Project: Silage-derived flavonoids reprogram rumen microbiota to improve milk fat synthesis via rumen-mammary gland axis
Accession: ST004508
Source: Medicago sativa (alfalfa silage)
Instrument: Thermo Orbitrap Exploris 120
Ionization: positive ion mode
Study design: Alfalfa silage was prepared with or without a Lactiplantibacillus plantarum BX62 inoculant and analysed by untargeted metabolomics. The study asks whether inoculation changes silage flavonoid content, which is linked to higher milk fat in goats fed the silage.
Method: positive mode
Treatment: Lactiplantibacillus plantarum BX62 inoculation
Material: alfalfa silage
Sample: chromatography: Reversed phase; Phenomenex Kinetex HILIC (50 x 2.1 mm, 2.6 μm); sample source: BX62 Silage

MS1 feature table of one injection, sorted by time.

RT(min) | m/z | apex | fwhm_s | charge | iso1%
0.86 | 615.255 | 1.4e6 | 5 | - | -
0.86 | 230.152 | 1.2e6 | 21 | - | -
0.87 | 251.136 | 8.1e6 | 26 | - | -
0.88 | 70.065 | 1.5e6 | 6 | - | -
0.89 | 90.526 | 3.9e6 | 3 | - | -
0.89 | 252.146 | 1.4e6 | 14 | - | -
0.91 | 72.081 | 7.5e6 | 4 | - | -
0.91 | 80.049 | 6.5e6 | 1 | - | -
0.91 | 201.051 | 1.6e6 | 14 | - | -
0.91 | 231.160 | 1.5e6 | 23 | - | -
0.92 | 102.091 | 9.6e6 | 23 | - | -
0.92 | 243.053 | 8.4e6 | 14 | - | -
0.92 | 188.085 | 4.3e6 | 9 | - | -
0.92 | 189.069 | 4.3e6 | 13 | - | -
0.92 | 205.107 | 4.1e6 | 13 | - | -
0.92 | 159.092 | 3.4e6 | 14 | - | -
0.92 | 188.053 | 2.5e6 | 9 | - | -
0.92 | 205.113 | 2.3e6 | 12 | - | -
0.92 | 115.054 | 1.4e6 | 8 | - | -
0.92 | 188.079 | 7.7e6 | 13 | 1 | 12
0.92 | 130.065 | 3.0e6 | 14 | - | -
0.92 | 85.076 | 1.8e6 | 6 | - | -
0.93 | 72.081 | 6.2e6 | 2 | - | -
0.94 | 303.065 | 4.0e6 | 12 | 1 | 15
0.94 | 249.061 | 2.3e6 | 14 | - | -
0.94 | 188.049 | 1.6e6 | 5 | - | -
0.94 | 236.128 | 1.4e6 | 9 | - | -
0.94 | 228.082 | 5.8e6 | 13 | - | -
0.94 | 144.081 | 5.6e6 | 13 | 1 | 11
0.94 | 319.037 | 4.1e6 | 12 | - | -
0.94 | 221.092 | 3.4e6 | 14 | 1 | 12
0.94 | 447.134 | 2.0e6 | 11 | - | -
0.94 | 118.065 | 2.0e6 | 13 | - | -
0.94 | 632.250 | 1.5e6 | 8 | 2 | 87
0.94 | 117.057 | 1.4e6 | 13 | - | -
0.95 | 80.049 | 6.4e6 | 4 | - | -
0.96 | 206.094 | 5.1e6 | 13 | - | -
0.96 | 651.223 | 1.7e6 | 10 | - | -
0.96 | 81.520 | 8.9e6 | 3 | - | -
0.96 | 143.073 | 2.9e6 | 13 | - | -
0.96 | 431.169 | 2.8e6 | 10 | 1 | 25
0.96 | 667.196 | 2.3e6 | 9 | 1 | 42
0.96 | 132.081 | 2.1e6 | 13 | - | -
0.96 | 463.106 | 1.8e6 | 10 | - | -
0.96 | 115.054 | 1.7e6 | 4 | - | -
0.96 | 333.076 | 1.5e6 | 12 | - | -
0.96 | 287.088 | 1.2e6 | 11 | - | -
0.97 | 104.070 | 9.3e6 | 10 | - | -
0.98 | 109.028 | 3.2e6 | 6 | - | -
1.00 | 295.129 | 5.0e6 | 6 | 1 | 16
1.01 | 72.081 | 6.3e6 | 32 | - | -
1.01 | 112.087 | 4.7e6 | 47 | - | -
1.02 | 533.176 | 4.2e6 | 10 | 1 | 28
1.03 | 305.157 | 2.1e6 | 14 | - | -
1.04 | 202.044 | 5.1e6 | 14 | - | -
1.04 | 351.069 | 3.9e6 | 7 | 1 | 15
1.04 | 70.065 | 1.3e6 | 32 | - | -
1.05 | 283.175 | 1.3e6 | 13 | - | -
1.06 | 90.055 | 3.9e6 | 31 | - | -
1.06 | 311.076 | 2.2e6 | 6 | 1 | 19
1.06 | 81.520 | 9.3e6 | 6 | - | -
1.07 | 79.021 | 6.0e6 | 131 | - | -
1.08 | 102.091 | 7.3e6 | 4 | - | -
1.08 | 80.049 | 6.2e6 | 52 | - | -
1.08 | 337.139 | 1.5e6 | 19 | 1 | 18
1.09 | 104.107 | 3.6e6 | 72 | - | -
1.09 | 216.032 | 2.1e6 | 113 | - | -
1.11 | 81.520 | 8.8e6 | 3 | - | -
1.11 | 200.997 | 1.3e6 | 106 | - | -
1.12 | 249.980 | 1.8e6 | 13 | - | -
1.13 | 102.091 | 8.3e6 | 9 | - | -
1.13 | 218.102 | 3.7e6 | 14 | 1 | 11
1.13 | 81.033 | 3.8e6 | 74 | 1 | 7
1.14 | 109.028 | 3.7e6 | 72 | - | -
1.16 | 81.520 | 8.0e6 | 2 | - | -
1.16 | 99.080 | 1.5e6 | 12 | - | -
1.18 | 81.520 | 8.2e6 | 3 | - | -
1.26 | 81.521 | 8.4e6 | 14 | - | -
1.26 | 70.013 | 8.2e6 | 38 | - | -
1.26 | 102.091 | 7.7e6 | 2 | - | -
1.30 | 190.107 | 2.0e6 | 29 | 1 | 9
1.30 | 212.089 | 1.9e6 | 27 | 1 | 8
1.33 | 175.005 | 2.6e6 | 84 | - | -
1.39 | 116.071 | 9.7e6 | 6 | - | -
1.41 | 83.085 | 4.5e6 | 21 | - | -
1.43 | 217.075 | 1.3e6 | 41 | - | -
1.44 | 102.091 | 8.2e6 | 6 | - | -
1.44 | 265.155 | 2.7e6 | 34 | - | -
1.44 | 233.047 | 2.0e6 | 48 | - | -
1.46 | 116.071 | 8.5e6 | 5 | - | -
1.58 | 70.013 | 7.6e6 | 7 | - | -
1.59 | 116.071 | 8.2e6 | 5 | - | -
1.59 | 102.091 | 6.9e6 | 4 | - | -
1.59 | 81.521 | 6.8e6 | 3 | - | -
1.67 | 81.521 | 7.2e6 | 5 | - | -
1.69 | 102.091 | 6.2e6 | 6 | - | -
1.73 | 70.013 | 7.5e6 | 9 | - | -
1.81 | 157.975 | 2.1e6 | 91 | - | -
1.91 | 102.091 | 6.9e6 | 8 | - | -
1.91 | 141.089 | 2.9e6 | 48 | - | -
1.94 | 86.096 | 9.5e6 | 6 | - | -
1.94 | 145.050 | 1.5e6 | 100 | - | -
2.00 | 192.992 | 2.2e6 | 88 | - | -
2.01 | 132.958 | 2.1e6 | 69 | - | -
2.03 | 121.008 | 1.4e6 | 82 | - | -
2.04 | 70.013 | 7.6e6 | 5 | - | -
2.09 | 86.096 | 8.5e6 | 8 | - | -
2.10 | 102.091 | 7.9e6 | 5 | - | -
2.10 | 80.049 | 4.5e6 | 15 | - | -
2.10 | 199.001 | 3.1e6 | 106 | - | -
2.10 | 153.979 | 1.6e6 | 102 | - | -
2.15 | 163.018 | 9.0e6 | 67 | 1 | 4
2.15 | 70.013 | 7.5e6 | 23 | - | -
2.17 | 244.098 | 3.6e6 | 34 | - | -
2.18 | 235.039 | 2.5e6 | 107 | - | -
2.19 | 205.089 | 3.2e6 | 33 | - | -
2.19 | 173.985 | 1.8e6 | 99 | - | -
2.20 | 144.024 | 1.4e6 | 37 | - | -
2.20 | 145.008 | 1.4e6 | 61 | - | -
2.21 | 86.096 | 7.9e6 | 11 | - | -
2.21 | 186.034 | 7.7e6 | 16 | 1 | 6
2.21 | 205.065 | 7.2e6 | 73 | 1 | 8
2.22 | 197.001 | 6.2e6 | 128 | - | -
2.24 | 333.017 | 2.0e6 | 31 | - | -
2.24 | 382.108 | 1.2e6 | 12 | 1 | 17
2.26 | 283.175 | 6.4e6 | 6 | 1 | 12
2.26 | 321.131 | 3.1e6 | 7 | 1 | 15
2.27 | 300.202 | 4.7e6 | 6 | 1 | 13
2.27 | 304.166 | 5.1e6 | 10 | 1 | 16
2.30 | 247.108 | 2.8e6 | 8 | 1 | 16
2.30 | 697.273 | 1.4e6 | 4 | 1 | 43
2.31 | 100.076 | 2.5e6 | 9 | - | -
2.31 | 304.140 | 1.5e6 | 7 | - | -
2.32 | 101.023 | 7.5e6 | 6 | 1 | 4
2.32 | 129.055 | 6.2e6 | 6 | 1 | 7
2.32 | 304.129 | 2.1e6 | 6 | 1 | 18
2.32 | 236.096 | 1.3e6 | 8 | - | -
2.32 | 169.047 | 6.8e6 | 6 | 1 | 6
2.32 | 242.011 | 3.6e6 | 6 | 1 | 8
2.32 | 191.029 | 1.8e6 | 6 | - | -
2.32 | 147.065 | 1.5e6 | 6 | - | -
2.32 | 291.102 | 1.2e6 | 6 | - | -
2.33 | 134.036 | 1.3e6 | 6 | - | -
2.35 | 328.223 | 1.3e6 | 11 | - | -
2.35 | 415.148 | 7.2e6 | 5 | 1 | 21
2.35 | 408.180 | 5.6e6 | 7 | 1 | 15
2.35 | 326.208 | 5.2e6 | 14 | - | -
2.35 | 243.170 | 2.8e6 | 5 | 1 | 11
2.35 | 431.123 | 1.8e6 | 5 | 1 | 21
2.35 | 293.153 | 1.6e6 | 7 | - | -
2.36 | 320.124 | 2.0e6 | 5 | - | -
2.37 | 197.129 | 7.9e6 | 6 | 1 | 12
2.37 | 409.161 | 5.8e6 | 5 | 1 | 19
2.37 | 431.143 | 4.0e6 | 5 | 1 | 20
2.38 | 223.097 | 6.0e6 | 5 | 1 | 11
2.38 | 245.186 | 4.6e6 | 6 | 1 | 12
2.38 | 456.214 | 1.3e6 | 5 | 1 | 24
2.39 | 463.158 | 2.5e6 | 5 | 1 | 25
2.39 | 254.102 | 1.5e6 | 8 | - | -
2.40 | 353.135 | 3.6e6 | 7 | 1 | 18
2.40 | 399.177 | 2.0e6 | 5 | 1 | 20
2.40 | 240.196 | 1.3e6 | 12 | - | -
2.40 | 417.127 | 1.2e6 | 5 | - | -
2.41 | 395.145 | 8.3e6 | 5 | 1 | 18
2.41 | 137.060 | 1.9e6 | 6 | - | -
2.41 | 376.187 | 1.8e6 | 9 | 1 | 20
2.41 | 233.985 | 1.6e6 | 6 | - | -
2.41 | 266.124 | 1.6e6 | 14 | - | -
2.41 | 144.081 | 2.9e6 | 7 | 1 | 10
2.41 | 276.144 | 1.7e6 | 4 | - | -
2.41 | 300.090 | 1.4e6 | 5 | - | -
2.42 | 279.170 | 2.8e6 | 6 | 1 | 19
2.42 | 697.272 | 2.7e6 | 3 | 1 | 35
2.42 | 234.062 | 1.4e6 | 6 | - | -
2.43 | 307.093 | 3.7e6 | 8 | 1 | 15
2.43 | 391.244 | 1.6e6 | 4 | 1 | 17
2.43 | 99.512 | 1.3e6 | 45 | - | -
2.43 | 222.135 | 1.6e6 | 5 | - | -
2.44 | 90.507 | 1.9e6 | 75 | - | -
2.44 | 427.172 | 1.5e6 | 10 | 1 | 24
2.45 | 376.199 | 6.8e6 | 9 | 1 | 19
2.45 | 194.118 | 1.9e6 | 4 | - | -
2.46 | 213.074 | 1.9e6 | 5 | - | -
2.46 | 409.199 | 1.6e6 | 9 | - | -
2.46 | 349.996 | 1.3e6 | 10 | - | -
2.46 | 317.121 | 7.2e6 | 4 | 1 | 12
2.46 | 277.032 | 5.6e6 | 11 | 1 | 13
2.46 | 252.146 | 4.3e6 | 4 | 1 | 8
2.46 | 386.164 | 4.0e6 | 4 | 1 | 19
2.46 | 493.156 | 2.3e6 | 3 | 1 | 21
2.46 | 312.166 | 2.2e6 | 4 | - | -
2.46 | 713.267 | 1.8e6 | 4 | 1 | 35
2.46 | 267.157 | 1.6e6 | 5 | - | -
2.46 | 333.095 | 1.4e6 | 4 | - | -
2.47 | 339.029 | 3.1e6 | 11 | 1 | 17
2.47 | 250.144 | 1.9e6 | 4 | - | -
2.47 | 141.127 | 1.8e6 | 5 | - | -
2.47 | 199.130 | 1.6e6 | 5 | - | -
2.48 | 177.148 | 1.4e6 | 6 | - | -
2.48 | 256.100 | 1.3e6 | 4 | - | -
